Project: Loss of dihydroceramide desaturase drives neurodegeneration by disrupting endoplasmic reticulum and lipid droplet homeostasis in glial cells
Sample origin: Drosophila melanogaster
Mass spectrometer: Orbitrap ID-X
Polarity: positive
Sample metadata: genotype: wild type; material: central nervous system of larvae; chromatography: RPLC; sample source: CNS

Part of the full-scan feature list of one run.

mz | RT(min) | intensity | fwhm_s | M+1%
560.471 | 17.75 | 6.4e5 | 6 | 37
788.616 | 17.80 | 2.8e6 | 7 | 50
634.540 | 17.80 | 7.0e5 | 9 | 43
726.541 | 17.82 | 1.3e6 | 7 | 46
748.522 | 17.82 | 5.3e5 | 7 | 48
704.559 | 17.82 | 7.9e6 | 6 | 46
720.554 | 17.94 | 5.4e5 | 6 | 44
774.538 | 18.03 | 7.3e5 | 5 | 44
752.556 | 18.04 | 2.0e6 | 5 | 46
730.574 | 18.04 | 1.6e7 | 6 | 47
1476.135 | 18.07 | 5.9e5 | 5 | 83
605.550 | 18.09 | 5.4e5 | 5 | 45
833.674 | 18.09 | 5.2e5 | 5 | 57
746.569 | 18.09 | 2.6e7 | 6 | 47
1492.129 | 18.09 | 6.6e5 | 5 | 92
768.551 | 18.10 | 3.0e6 | 7 | 44
717.590 | 18.10 | 7.0e5 | 6 | 44
847.689 | 18.10 | 4.8e5 | 6 | 57
790.533 | 18.13 | 7.5e5 | 8 | 47
708.511 | 18.32 | 2.9e7 | 7 | 48
707.491 | 18.32 | 2.7e6 | 6 | -
721.507 | 18.32 | 1.9e6 | 7 | 48
706.496 | 18.32 | 1.3e6 | 6 | -
1398.987 | 18.32 | 6.8e5 | 6 | 117
764.573 | 18.33 | 5.2e7 | 7 | 52
750.558 | 18.33 | 5.2e7 | 7 | 52
663.453 | 18.33 | 2.2e7 | 6 | 44
680.480 | 18.33 | 1.5e7 | 6 | 48
1413.003 | 18.33 | 6.2e6 | 6 | 98
736.543 | 18.33 | 4.5e6 | 7 | 55
1427.019 | 18.33 | 3.7e6 | 5 | 85
1370.956 | 18.33 | 3.4e6 | 5 | 97
778.589 | 18.33 | 2.5e6 | 6 | 50
1342.925 | 18.33 | 1.1e6 | 4 | 87
1347.881 | 18.33 | 4.5e5 | 4 | 80
685.435 | 18.34 | 4.1e6 | 6 | 48
701.409 | 18.34 | 4.5e5 | 6 | 45
1072.306 | 18.37 | 1.2e6 | 5 | 100
1101.316 | 18.37 | 4.2e5 | 6 | -
611.185 | 18.40 | 8.9e5 | 6 | 63
1099.317 | 18.40 | 5.6e5 | 6 | 84
610.184 | 18.42 | 1.8e6 | 6 | -
756.590 | 18.42 | 2.0e6 | 6 | 49
588.533 | 18.44 | 7.2e5 | 5 | -
610.541 | 18.44 | 4.3e5 | 10 | 43
548.540 | 18.45 | 1.2e6 | 5 | 45
566.551 | 18.45 | 1.9e6 | 5 | 38
636.556 | 18.56 | 8.5e5 | 6 | 42
652.671 | 18.81 | 1.9e6 | 8 | 45
565.567 | 18.81 | 1.7e6 | 9 | 39
666.687 | 18.81 | 1.5e6 | 8 | 47
610.624 | 18.81 | 1.0e6 | 8 | 39
732.590 | 18.82 | 6.9e6 | 7 | 47
776.554 | 18.82 | 5.3e5 | 7 | 48
754.572 | 18.83 | 1.3e6 | 7 | 42
1146.325 | 19.05 | 9.4e5 | 5 | 103
1173.336 | 19.05 | 7.4e5 | 5 | 104
758.606 | 19.07 | 1.3e6 | 6 | 46
774.600 | 19.09 | 7.4e5 | 6 | 44
684.203 | 19.36 | 2.5e7 | 6 | 67
712.234 | 19.36 | 1.1e6 | 5 | 55
1220.344 | 19.65 | 6.9e5 | 5 | 111
1247.355 | 19.66 | 5.8e5 | 5 | 114
760.621 | 19.77 | 7.8e5 | 6 | 49
680.703 | 19.78 | 6.0e5 | 8 | 48
694.718 | 19.78 | 4.9e5 | 8 | 50
593.598 | 19.79 | 6.0e5 | 8 | 46
1294.363 | 20.17 | 5.0e5 | 5 | 116
1321.373 | 20.18 | 4.4e5 | 5 | 126
758.221 | 20.29 | 6.9e6 | 5 | 74
785.232 | 20.29 | 8.6e5 | 5 | 68
1369.382 | 20.62 | 4.2e5 | 5 | 116
647.458 | 20.86 | 3.4e7 | 6 | 46
764.574 | 20.86 | 1.6e6 | 9 | 53
809.484 | 21.00 | 8.9e5 | 6 | 57
832.240 | 21.05 | 7.9e5 | 5 | 76
906.259 | 21.65 | 4.3e5 | 5 | 85
812.655 | 21.83 | 8.7e5 | 5 | 61
840.686 | 21.83 | 5.9e5 | 5 | 62
816.707 | 22.16 | 6.0e5 | 8 | 58
980.278 | 22.16 | 5.7e5 | 5 | 85
844.737 | 22.17 | 4.5e5 | 7 | 57
842.723 | 22.21 | 1.0e6 | 6 | 62
870.754 | 22.21 | 7.2e5 | 6 | 62
896.770 | 22.30 | 4.8e5 | 5 | 70
868.739 | 22.31 | 7.1e5 | 5 | 62
792.707 | 22.53 | 6.9e5 | 8 | 52
820.738 | 22.54 | 4.6e5 | 7 | 57
818.723 | 22.58 | 1.1e6 | 10 | 57
846.753 | 22.58 | 8.5e5 | 9 | 60
1081.307 | 22.59 | 6.3e5 | 5 | 95
1054.296 | 22.60 | 8.5e5 | 5 | 100
844.739 | 22.70 | 2.2e6 | 9 | 57
849.694 | 22.70 | 4.8e5 | 9 | 59
914.817 | 22.70 | 4.8e5 | 9 | 67
872.769 | 22.71 | 1.5e6 | 10 | 61
940.832 | 22.72 | 4.7e5 | 7 | 69
875.710 | 22.72 | 4.5e5 | 7 | 60
870.754 | 22.74 | 2.0e6 | 7 | 63
898.785 | 22.74 | 1.5e6 | 7 | 66
896.770 | 22.80 | 5.2e5 | 5 | 68
1128.315 | 22.95 | 1.3e6 | 5 | 109
1155.325 | 22.95 | 8.5e5 | 5 | 103
794.723 | 22.97 | 5.3e5 | 5 | 55
820.739 | 23.00 | 1.6e6 | 5 | 58
848.768 | 23.00 | 1.3e6 | 6 | 59
846.754 | 23.05 | 3.3e6 | 5 | 58
874.785 | 23.05 | 2.4e6 | 6 | 60
916.832 | 23.05 | 7.7e5 | 5 | 69
930.848 | 23.05 | 4.9e5 | 5 | 72
851.710 | 23.06 | 6.6e5 | 5 | 60
872.770 | 23.11 | 2.6e6 | 8 | 62
900.801 | 23.11 | 2.0e6 | 7 | 63
942.848 | 23.11 | 6.2e5 | 7 | 64
956.864 | 23.11 | 4.6e5 | 7 | 61
877.725 | 23.12 | 5.4e5 | 8 | 59
898.786 | 23.17 | 9.5e5 | 5 | 72
926.817 | 23.17 | 6.8e5 | 5 | 75
1202.333 | 23.22 | 1.6e6 | 5 | 117
1229.345 | 23.22 | 8.6e5 | 5 | 119
822.754 | 23.39 | 6.3e5 | 5 | 56
850.782 | 23.39 | 5.1e5 | 6 | 59
848.770 | 23.41 | 2.3e6 | 5 | 58
876.800 | 23.41 | 1.8e6 | 5 | 62
853.725 | 23.41 | 4.8e5 | 5 | 58
918.848 | 23.42 | 5.4e5 | 5 | 68
1303.363 | 23.45 | 6.4e5 | 6 | -
874.786 | 23.45 | 2.4e6 | 5 | 62
1276.352 | 23.45 | 1.3e6 | 5 | 123
944.864 | 23.45 | 5.4e5 | 5 | 71
879.741 | 23.45 | 4.5e5 | 5 | 60
902.816 | 23.47 | 2.0e6 | 5 | 64
1304.365 | 23.47 | 7.3e5 | 6 | 104
900.801 | 23.49 | 9.0e5 | 5 | 71
928.832 | 23.49 | 7.0e5 | 5 | 62
1377.381 | 23.64 | 5.3e5 | 5 | 131
1350.371 | 23.66 | 1.0e6 | 5 | 125
850.786 | 23.75 | 4.2e5 | 5 | 56
904.832 | 23.76 | 8.6e5 | 5 | 61
876.801 | 23.77 | 1.0e6 | 5 | 66
1424.390 | 23.83 | 6.3e5 | 5 | 139
1428.388 | 23.84 | 5.9e5 | 5 | -
